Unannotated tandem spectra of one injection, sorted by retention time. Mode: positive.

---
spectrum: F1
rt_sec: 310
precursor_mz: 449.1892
productMz: [105.0355,149.0260,149.0643,150.0667,229.0759,327.1518,337.0341,338.0341,393.0978,449.1903]
rel_int: [1362,2178,6724,1140,1959,1742,5010,736,3752,10000]

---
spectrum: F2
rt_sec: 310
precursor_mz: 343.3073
productMz: [105.0363,149.0644,163.0795,183.1797,240.2387,241.2438]
rel_int: [2061,467,1920,538,10000,994]

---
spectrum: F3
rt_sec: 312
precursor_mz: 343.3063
productMz: [95.0864,105.0360,106.0395,149.0630,163.0813,164.0837,183.1801,215.0306,240.2391,241.2448]
rel_int: [537,4910,738,1700,4426,885,611,727,10000,1525]

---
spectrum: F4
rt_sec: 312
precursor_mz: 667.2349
productMz: [337.1155,338.1189,353.1103,354.1121,609.2687]
rel_int: [8364,1776,10000,1862,454]

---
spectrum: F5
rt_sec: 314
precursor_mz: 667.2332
productMz: [227.1496,335.1940,337.1151,338.1184,353.1107,354.1136,489.2252,549.2465,609.2657,610.2687]
rel_int: [832,729,7471,1216,10000,1792,581,866,2313,485]

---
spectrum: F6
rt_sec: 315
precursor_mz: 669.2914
productMz: [227.1495,337.1140,338.1193,353.1111,354.1144,489.2207,549.2458,609.2687,610.2693,669.2905]
rel_int: [2118,6255,1528,8057,1733,1648,3254,5742,1954,10000]

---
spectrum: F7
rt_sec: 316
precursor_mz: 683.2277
productMz: [337.1148,338.1212,353.1100,353.2062,354.1129,365.1478,366.1497,367.1270,387.1780]
rel_int: [1788,617,10000,553,2231,1023,907,453,409]

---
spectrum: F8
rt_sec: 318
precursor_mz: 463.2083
productMz: [109.1042,149.0616,233.0873,245.1496,273.1830,347.1200,348.1277,461.1922,461.2786,463.2071]
rel_int: [162,161,606,134,146,1099,224,161,190,10000]

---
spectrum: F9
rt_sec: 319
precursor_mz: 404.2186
productMz: [83.0512,85.0315,93.0722,105.0721,111.0457,119.0523,121.0684,122.0706,129.0575,147.0712]
rel_int: [589,615,2729,10000,851,589,7900,684,1514,808]

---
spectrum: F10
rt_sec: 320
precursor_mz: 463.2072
productMz: [149.0624,233.0853,243.0909,261.1201,341.1731,347.1196,348.1227,461.1855,463.2070]
rel_int: [326,368,87,130,98,2020,297,84,10000]

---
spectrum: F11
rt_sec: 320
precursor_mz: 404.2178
productMz: [93.0713,105.0379,105.0725,106.0789,111.0473,121.0672,129.0571,147.0690,149.0642,215.0309]
rel_int: [2473,566,10000,584,733,8613,1150,936,1263,596]

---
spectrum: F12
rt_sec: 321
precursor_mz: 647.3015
productMz: [169.1067,227.1487,261.1196,287.1727,337.1149,338.1166,409.1738,410.1784]
rel_int: [416,901,880,468,5107,535,10000,2615]

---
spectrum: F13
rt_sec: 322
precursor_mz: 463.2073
productMz: [135.1218,149.0620,233.0854,243.0907,255.1613,341.1658,347.1207,348.1269,461.2260,463.2066]
rel_int: [109,213,441,685,130,113,2091,273,143,10000]

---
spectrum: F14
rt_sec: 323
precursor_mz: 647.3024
productMz: [169.1041,185.1398,209.1375,227.1475,261.1172,287.1737,337.1148,338.1209,409.1733,410.1739]
rel_int: [1461,753,709,2820,869,917,9897,753,10000,3071]

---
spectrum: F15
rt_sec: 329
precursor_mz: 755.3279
productMz: [253.1655,313.1883,455.2139,515.2372,575.2569,635.2811,636.2838,695.3065,696.3101,755.3279]
rel_int: [1254,713,450,450,944,1855,759,4390,1729,10000]

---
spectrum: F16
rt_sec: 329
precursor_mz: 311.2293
productMz: [105.0358,107.0886,109.1040,119.0541,133.1079,145.1073,147.0528,149.0633,197.0210,215.0272]
rel_int: [3323,983,762,1305,798,721,726,10000,709,679]

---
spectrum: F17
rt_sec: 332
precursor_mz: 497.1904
productMz: [215.0265,233.0841,261.1159,262.1205,267.0613,283.1759,285.0704,381.1093,497.1897]
rel_int: [403,1204,4177,433,547,296,296,1284,10000]

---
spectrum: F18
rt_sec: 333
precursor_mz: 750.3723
productMz: [195.1223,253.1641,313.1877,314.1893,373.2093,409.1727,493.2574,575.2592,635.2822,695.3045]
rel_int: [1871,6104,4678,1709,1638,2607,1056,2454,5366,10000]

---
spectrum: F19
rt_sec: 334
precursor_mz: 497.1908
productMz: [129.0547,233.0820,261.1166,262.1178,277.0743,285.0685,303.0372,381.1015,495.2166,497.1904]
rel_int: [330,481,5400,457,793,474,268,667,405,10000]

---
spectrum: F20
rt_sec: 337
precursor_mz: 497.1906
productMz: [157.0882,215.0265,233.0826,261.1150,262.1197,277.0790,381.1054,382.1111,495.3062,497.1903]
rel_int: [205,191,928,1578,243,198,862,235,175,10000]

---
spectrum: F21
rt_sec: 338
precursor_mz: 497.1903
productMz: [157.0894,233.0840,234.0903,261.1151,262.1205,305.1046,375.1495,381.1036,382.1083,497.1895]
rel_int: [143,1986,224,751,147,106,99,2233,411,10000]

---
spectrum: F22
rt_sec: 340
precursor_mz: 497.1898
productMz: [233.0845,234.0887,261.1173,277.0747,381.1042,382.1074,497.1897]
rel_int: [3267,389,559,453,3147,592,10000]

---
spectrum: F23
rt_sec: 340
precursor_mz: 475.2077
productMz: [105.0344,149.0625,150.0638,163.0793,257.1079,261.1184,355.1820,361.1365,415.1962,473.3229]
rel_int: [2103,10000,1132,2959,1042,840,1042,1080,1147,904]

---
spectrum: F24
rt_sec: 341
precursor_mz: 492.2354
productMz: [105.0343,129.0551,149.0264,149.0631,150.0638,163.0785,193.0931,233.0852,277.0737,381.1035]
rel_int: [2080,719,1946,10000,961,2817,1155,3413,2524,3135]

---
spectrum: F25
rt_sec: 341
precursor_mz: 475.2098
productMz: [105.0352,149.0259,149.0633,163.0785,233.0834,257.1042,262.1168,355.1794,361.1368,415.1963]
rel_int: [3743,2020,10000,4341,1366,1023,1085,2196,1075,1735]

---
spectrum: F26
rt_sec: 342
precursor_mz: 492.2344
productMz: [105.0368,129.0540,149.0267,149.0628,150.0646,163.0788,233.0821,277.0732,375.1514,381.1059]
rel_int: [3042,1719,3159,10000,1251,5215,3188,3203,1587,3760]

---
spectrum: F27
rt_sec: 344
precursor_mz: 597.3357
productMz: [171.1061,189.1131,211.1001,227.1296,261.1158,337.1100,407.0602,409.2320,595.3554,597.3387]
rel_int: [581,558,558,874,403,742,613,1533,2174,10000]

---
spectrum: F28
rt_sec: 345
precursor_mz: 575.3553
productMz: [189.1171,227.1336,261.1160,262.1184,335.2276,337.1118,338.1150,365.1454,387.2453,397.3168]
rel_int: [925,1649,6475,1033,758,10000,2457,2766,1130,817]

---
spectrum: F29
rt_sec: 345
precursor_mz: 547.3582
productMz: [173.1398,227.1325,233.0821,261.1175,335.2311,337.1125,338.1145,339.1192,545.3756,547.3588]
rel_int: [454,594,1324,776,651,9819,2351,497,1174,10000]

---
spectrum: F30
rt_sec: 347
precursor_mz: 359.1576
productMz: [105.0343,106.0379,121.0312,122.0359,147.0452,149.0621,163.0797,164.0815,179.0750,180.0825]
rel_int: [6001,765,7510,504,844,1420,10000,1056,3489,619]

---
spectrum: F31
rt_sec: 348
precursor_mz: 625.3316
productMz: [437.2239,477.9987,540.0178,558.0281,622.0408,623.0454,625.3318]
rel_int: [477,417,1238,432,10000,2739,1802]

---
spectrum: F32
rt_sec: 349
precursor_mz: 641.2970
productMz: [227.1334,245.0739,263.0869,337.1127,453.1903,454.1945,471.1976,472.2022,639.3477,641.2979]
rel_int: [6040,942,2688,1307,9858,1860,4841,1444,930,10000]

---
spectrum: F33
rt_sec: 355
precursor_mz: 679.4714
productMz: [335.2282,337.1124,338.1173,363.1270,365.1429,365.2359,366.1456,367.2162,381.1364,679.4733]
rel_int: [211,1614,335,594,2598,186,751,279,210,10000]

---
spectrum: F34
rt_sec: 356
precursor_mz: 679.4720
productMz: [335.2271,337.1132,338.1145,363.1270,365.1437,365.2401,366.1445,367.2176,381.1447,679.4737]
rel_int: [283,1973,432,600,3962,309,965,558,229,10000]

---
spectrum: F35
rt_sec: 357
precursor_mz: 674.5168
productMz: [117.0951,163.0795,337.1101,338.1133,357.2085,359.1905,361.1812,361.2100,363.1288,365.1440]
rel_int: [983,861,6729,752,788,688,693,1164,2690,10000]

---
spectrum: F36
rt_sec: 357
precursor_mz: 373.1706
productMz: [105.0348,121.0312,135.0480,137.0316,149.0623,150.0635,163.0779,179.0738,371.2837,373.1661]
rel_int: [2859,580,678,812,10000,881,852,1014,504,1577]

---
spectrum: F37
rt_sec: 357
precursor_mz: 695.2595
productMz: [263.0850,334.1003,337.1101,338.1139,379.1227,380.1272,381.1384,382.1423]
rel_int: [835,475,3965,735,5435,1052,10000,2039]

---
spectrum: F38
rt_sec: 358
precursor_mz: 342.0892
productMz: [105.0349,149.0626,150.0645,150.9872,168.9985,195.0138,212.9884,230.9997,239.0045,283.0321]
rel_int: [10000,6802,746,1876,811,1306,1807,673,2144,2090]

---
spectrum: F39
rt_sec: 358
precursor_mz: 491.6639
productMz: [105.0348,149.0622,215.0274,285.0703,334.1028,335.1056,371.0878,389.0983,475.1152,476.1182]
rel_int: [2834,5088,945,817,10000,1277,1226,882,2759,798]

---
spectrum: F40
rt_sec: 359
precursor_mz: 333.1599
productMz: [105.0349,149.0623,150.0657,215.0271]
rel_int: [2773,10000,1100,588]

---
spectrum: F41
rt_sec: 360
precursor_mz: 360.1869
productMz: [105.0344,106.0396,121.0292,149.0620,150.0683,163.0775,179.0731]
rel_int: [3943,538,2593,10000,1554,1054,3108]

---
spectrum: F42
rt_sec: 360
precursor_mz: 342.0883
productMz: [95.0492,105.0349,149.0618,150.9869,168.9977,195.0136,212.9892,230.9995,239.0038,283.0306]
rel_int: [833,10000,7051,2076,986,1077,1558,847,2323,1960]

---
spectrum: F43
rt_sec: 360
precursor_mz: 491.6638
productMz: [105.0346,149.0621,215.0266,285.0698,334.1019,335.1047,371.0870,389.0975,475.1146,476.1177]
rel_int: [2915,5396,981,820,10000,1279,1298,912,2866,814]

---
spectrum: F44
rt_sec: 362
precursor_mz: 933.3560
productMz: [469.0555,619.2345,620.2379,621.2361,637.2446]
rel_int: [867,10000,3579,1074,1183]

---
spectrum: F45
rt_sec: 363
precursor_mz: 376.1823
productMz: [105.0348,149.0622,150.0655]
rel_int: [1884,10000,1158]

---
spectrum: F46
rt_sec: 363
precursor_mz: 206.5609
productMz: [77.0387,95.0521,105.0359,150.9869,160.9941,179.0062,197.0152]
rel_int: [1324,959,10000,2064,2242,5308,9282]

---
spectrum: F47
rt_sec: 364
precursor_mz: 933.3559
productMz: [469.0565,619.2347,620.2383,621.2365,637.2452,669.3403]
rel_int: [773,10000,3296,1124,1098,638]

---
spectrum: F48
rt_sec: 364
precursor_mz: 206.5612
productMz: [95.0496,105.0353,117.0033,150.9865,160.9953,168.9973,179.0052,180.0089,197.0160,198.0197]
rel_int: [1760,10000,972,1230,2615,677,4543,611,7261,574]

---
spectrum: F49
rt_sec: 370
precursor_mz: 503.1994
productMz: [105.0350,149.0621,150.0656,193.0887]
rel_int: [1432,10000,1066,527]

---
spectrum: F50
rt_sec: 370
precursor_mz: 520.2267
productMz: [105.0346,149.0620,150.0649,193.0899,334.1023,337.1328]
rel_int: [914,10000,1035,688,729,427]

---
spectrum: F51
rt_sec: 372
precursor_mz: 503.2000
productMz: [99.0458,105.0356,149.0621,150.0655,282.0889]
rel_int: [484,1500,10000,1418,761]

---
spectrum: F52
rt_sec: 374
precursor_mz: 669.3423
productMz: [233.0814,337.1101,338.1128,355.2215,371.2173,373.2325,374.2352,391.2435,392.2432,669.3380]
rel_int: [670,10000,1934,1031,816,3860,756,1589,537,831]

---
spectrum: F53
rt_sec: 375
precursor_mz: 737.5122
productMz: [337.1137,338.1120,365.1400,423.2459,427.2148,554.2546,674.3112,734.3301,735.4927,737.5118]
rel_int: [356,123,154,131,131,121,210,351,121,10000]

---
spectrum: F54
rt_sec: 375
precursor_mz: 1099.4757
productMz: [537.2891,563.3058,683.3522,920.4091,979.4263,980.4367,1039.4506,1040.4587,1041.4597,1099.4729]
rel_int: [147,195,181,182,455,188,1285,990,273,10000]

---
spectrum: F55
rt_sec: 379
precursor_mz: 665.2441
productMz: [337.1100,338.1126,351.1255,352.1294]
rel_int: [7368,1362,10000,2008]

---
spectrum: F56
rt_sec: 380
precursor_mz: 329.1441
productMz: [105.0341,119.0506,149.0615,150.0648,163.0778,164.0798]
rel_int: [2455,3899,10000,426,5596,757]

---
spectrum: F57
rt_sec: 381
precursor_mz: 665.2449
productMz: [337.1092,338.1132,351.1252,352.1293]
rel_int: [7295,1644,10000,2236]

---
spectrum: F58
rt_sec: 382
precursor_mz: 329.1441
productMz: [105.0345,119.0503,120.0546,149.0614,150.0661,163.0780]
rel_int: [2094,3174,400,10000,760,4324]

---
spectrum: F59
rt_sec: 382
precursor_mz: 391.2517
productMz: [105.0334,109.0666,149.0615,163.0784,215.0284,391.2515]
rel_int: [1694,496,2070,746,1029,10000]

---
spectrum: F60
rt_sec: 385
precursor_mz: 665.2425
productMz: [337.1096,338.1127,345.1850,351.1267,352.1287,663.4374]
rel_int: [7451,1312,3250,10000,2150,6240]

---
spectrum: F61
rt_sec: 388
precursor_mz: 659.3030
productMz: [289.1228,337.1109,345.1847,346.1870,347.1662,351.1265]
rel_int: [529,1956,10000,2065,1428,643]

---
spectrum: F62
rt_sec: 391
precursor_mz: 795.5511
productMz: [377.2294,481.2452,793.4738,795.5513]
rel_int: [99,84,125,10000]

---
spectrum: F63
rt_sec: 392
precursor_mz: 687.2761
productMz: [291.1009,345.1855,346.1884,347.1632,348.1683,365.1378,366.1418,387.1718,447.1847,447.6964]
rel_int: [1288,10000,2238,6426,847,2698,758,587,745,584]

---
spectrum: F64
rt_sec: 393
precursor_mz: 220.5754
productMz: [77.0401,95.0495,105.0345,150.9853,160.9950,168.9973,179.0044,197.0153,215.0264,216.0276]
rel_int: [1076,1262,6768,3359,1274,1810,4019,6562,10000,479]

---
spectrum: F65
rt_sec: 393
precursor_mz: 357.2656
productMz: [105.0342,106.0381,163.0770,164.0804,357.2652]
rel_int: [8789,477,10000,650,5518]

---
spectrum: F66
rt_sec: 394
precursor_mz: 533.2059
productMz: [105.0342,149.0609,163.0771,215.0260,362.1321,363.1340,399.1165,503.1432,504.1467,521.1533]
rel_int: [7734,823,6050,1276,8403,941,953,10000,2839,1174]

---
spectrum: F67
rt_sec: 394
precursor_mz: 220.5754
productMz: [77.0393,95.0495,105.0344,150.9865,160.9935,168.9962,179.0035,197.0143,215.0256,216.0308]
rel_int: [854,2510,6182,2450,1353,1417,3723,4854,10000,1195]

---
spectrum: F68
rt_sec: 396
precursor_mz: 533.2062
productMz: [105.0339,163.0772,164.0806,215.0272,362.1304,363.1342,399.1156,503.1435,504.1488,521.1522]
rel_int: [7837,6782,842,1333,8096,1052,1050,10000,2605,891]

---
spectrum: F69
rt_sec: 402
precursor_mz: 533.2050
productMz: [105.0337,163.0769,215.0255,301.1122,362.1311,363.1340,399.1154,503.1424,504.1461,521.1520]
rel_int: [7529,8604,1279,3088,10000,1362,4192,9224,2605,3335]

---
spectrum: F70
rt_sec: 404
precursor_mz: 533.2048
productMz: [105.0338,163.0768,215.0249,301.1122,362.1309,381.1048,399.1154,503.1420,504.1451,521.1516]
rel_int: [8599,10000,1531,3457,9482,1696,5928,9575,2952,3523]

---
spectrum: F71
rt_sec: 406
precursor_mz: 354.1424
productMz: [105.0342,106.0373,163.0756,164.0799,303.0706]
rel_int: [10000,540,4944,453,540]

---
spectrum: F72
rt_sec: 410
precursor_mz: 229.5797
productMz: [95.0493,105.0336,106.0370,160.9919,179.0030,197.0143,215.0246,216.0300]
rel_int: [1177,5815,467,1320,2920,6797,10000,504]

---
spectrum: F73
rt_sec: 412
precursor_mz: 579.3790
productMz: [89.0612,121.0679,124.0834,133.0892,144.0800,177.1174,247.2113,291.2389,407.2152,451.2410]
rel_int: [5661,5366,3173,10000,3163,5420,5127,3040,3465,2847]

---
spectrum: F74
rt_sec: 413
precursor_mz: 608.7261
productMz: [89.0608,121.0668,133.0888,144.0797,177.1170,247.2129,407.2157,495.2668,605.4379,606.4434]
rel_int: [2835,3014,5030,3850,2806,2971,2478,2067,10000,4995]

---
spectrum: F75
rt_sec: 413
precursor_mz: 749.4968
productMz: [89.0630,124.0861,133.0916,144.0838,177.1208,247.2176,291.2460,746.4729,746.9750,747.4803]
rel_int: [3708,2362,10000,3052,4427,5798,4911,7606,6307,3561]

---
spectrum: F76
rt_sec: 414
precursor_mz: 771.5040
productMz: [89.0630,133.0916,144.0832,177.1209,247.2173,291.2454,768.4871,768.9916,769.4985,771.4946]
rel_int: [463,1185,377,631,669,685,967,943,565,10000]

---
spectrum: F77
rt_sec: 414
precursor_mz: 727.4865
productMz: [89.0630,121.0697,133.0918,166.0984,177.1201,247.2173,291.2450,724.4588,724.9600,725.4631]
rel_int: [3619,2561,10000,2644,4652,6163,4839,8476,6629,3645]

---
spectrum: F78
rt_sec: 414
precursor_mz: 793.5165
productMz: [89.0628,133.0915,144.0827,177.1203,247.2177,291.2463,790.4989,791.0040,791.5184,793.5084]
rel_int: [456,1225,424,686,677,669,911,1120,528,10000]

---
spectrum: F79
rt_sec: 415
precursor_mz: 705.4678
productMz: [365.1531,366.1564]
rel_int: [10000,1986]

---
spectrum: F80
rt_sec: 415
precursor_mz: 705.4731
productMz: [365.1555,366.1589]
rel_int: [10000,1941]

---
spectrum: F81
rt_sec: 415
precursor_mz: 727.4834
productMz: [89.0639,121.0703,133.0927,144.0847,177.1213,247.2190,291.2482,724.4620,724.9656,725.4686]
rel_int: [3923,2728,9019,3107,5805,6349,5533,10000,8793,4150]

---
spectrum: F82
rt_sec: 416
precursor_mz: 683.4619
productMz: [89.0635,121.0703,133.0926,177.1217,247.2190,291.2476,366.1593,680.4337,680.9359,681.4392]
rel_int: [3109,2533,8024,3831,5201,3651,2230,10000,7199,3642]

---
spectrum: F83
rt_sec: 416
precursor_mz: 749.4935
productMz: [89.0634,133.0925,144.0846,177.1216,247.2192,291.2472,746.4775,746.9806,747.4879,749.4853]
rel_int: [431,1170,427,593,804,601,1032,844,441,10000]

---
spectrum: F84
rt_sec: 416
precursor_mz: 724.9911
productMz: [89.0635,121.0708,133.0928,144.0843,166.0994,177.1212,247.2193,291.2464,365.1546,451.2533]
rel_int: [3853,2532,10000,2817,2542,4568,6577,5103,2605,2355]

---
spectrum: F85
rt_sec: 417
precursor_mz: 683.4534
productMz: [89.0639,133.0930,177.1225,247.2200,291.2492,366.1606,680.4365,680.9387,681.4394,683.4449]
rel_int: [464,895,439,579,403,322,978,827,384,10000]

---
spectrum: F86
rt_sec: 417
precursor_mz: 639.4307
productMz: [89.0638,121.0712,133.0929,144.0843,177.1223,247.2196,291.2488,636.4078,636.9100,637.4094]
rel_int: [3159,3146,7042,2118,3491,5267,2724,10000,6655,3571]

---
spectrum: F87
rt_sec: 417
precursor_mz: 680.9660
productMz: [89.0642,121.0711,133.0929,144.0848,177.1226,247.2205,291.2489,337.1234,365.1566,366.1609]
rel_int: [2111,1287,4236,1591,2391,3281,2206,3599,10000,2106]

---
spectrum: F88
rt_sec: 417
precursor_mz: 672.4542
productMz: [89.0644,133.0927,144.0845,177.1216,247.2199,291.2485,407.2272,451.2566,495.2831,669.4169]
rel_int: [4365,10000,4968,4644,7520,6182,4795,5107,3691,4287]

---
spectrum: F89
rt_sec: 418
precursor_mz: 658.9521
productMz: [89.0639,121.0708,133.0931,144.0840,166.1004,177.1221,247.2201,291.2479,407.2271,451.2529]
rel_int: [3767,3659,10000,2884,2360,5117,7514,4493,2386,2690]

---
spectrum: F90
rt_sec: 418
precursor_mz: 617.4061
productMz: [89.0636,121.0700,133.0929,177.1214,247.2195,291.2476,614.3919,614.8939,615.3962,617.4014]
rel_int: [362,349,749,361,520,289,1281,746,413,10000]

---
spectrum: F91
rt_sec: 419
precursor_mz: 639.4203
productMz: [89.0632,121.0705,133.0922,177.1218,247.2188,291.2474,636.4064,636.9079,637.4094,639.4149]
rel_int: [334,327,765,337,418,268,1096,720,414,10000]

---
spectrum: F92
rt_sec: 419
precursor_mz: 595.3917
productMz: [89.0639,121.0711,133.0925,177.1223,247.2194,291.2485,592.3773,592.8804,593.3784,595.3864]
rel_int: [303,381,668,255,415,275,1194,786,570,10000]

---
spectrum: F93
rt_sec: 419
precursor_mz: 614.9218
productMz: [89.0632,121.0703,133.0925,144.0847,147.0880,177.1215,247.2191,291.2473,407.2261,451.2531]
rel_int: [3894,4274,10000,3785,2041,4198,7806,4243,2310,3052]

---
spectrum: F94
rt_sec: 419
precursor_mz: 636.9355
productMz: [89.0638,121.0713,133.0919,144.0849,147.0877,166.0997,177.1218,247.2189,291.2464,451.2552]
rel_int: [4797,3350,10000,3304,2402,2938,5048,7284,4146,4080]

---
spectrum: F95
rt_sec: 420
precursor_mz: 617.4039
productMz: [89.0632,121.0699,133.0924,177.1209,247.2187,540.0317,614.3909,614.8928,615.3938,617.3996]
rel_int: [284,325,644,299,459,360,1030,763,377,10000]

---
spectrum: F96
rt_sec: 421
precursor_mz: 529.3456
productMz: [89.0635,121.0700,133.0919,177.1200,247.2188,451.2542,526.3330,526.8359,527.3386,529.3426]
rel_int: [450,656,637,351,497,318,1718,1136,559,10000]

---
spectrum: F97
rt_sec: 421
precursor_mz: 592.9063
productMz: [89.0633,121.0692,133.0920,144.0842,147.0875,165.0997,177.1216,247.2184,291.2464,451.2507]
rel_int: [3613,4438,10000,3151,2680,2640,4071,7760,4273,2862]

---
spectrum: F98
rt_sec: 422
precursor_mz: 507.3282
productMz: [89.0642,121.0699,133.0934,247.2180,407.2257,451.2507,504.3180,504.8191,505.3158,507.3285]
rel_int: [494,660,698,542,335,396,1722,1182,1942,10000]

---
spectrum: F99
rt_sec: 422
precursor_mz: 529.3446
productMz: [89.0628,121.0700,133.0912,177.1207,247.2193,407.2262,526.3318,526.8338,527.3353,529.3420]
rel_int: [351,698,549,463,462,264,1263,1066,350,10000]

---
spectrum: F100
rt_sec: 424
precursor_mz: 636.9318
productMz: [89.0632,121.0695,133.0911,144.0821,166.0988,177.1198,247.2164,291.2452,337.1211,338.1244]
rel_int: [4331,3118,10000,2935,3258,5126,6905,5881,9233,3404]

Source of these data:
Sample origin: Homo sapiens
Mass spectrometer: maXis
Preparation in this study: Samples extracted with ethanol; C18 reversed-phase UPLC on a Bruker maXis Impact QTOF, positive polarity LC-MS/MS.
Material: skin swab
Method: C18 RP-UPLC maXis Impact positive mode
Clinical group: healthy late preterm infant
Keywords: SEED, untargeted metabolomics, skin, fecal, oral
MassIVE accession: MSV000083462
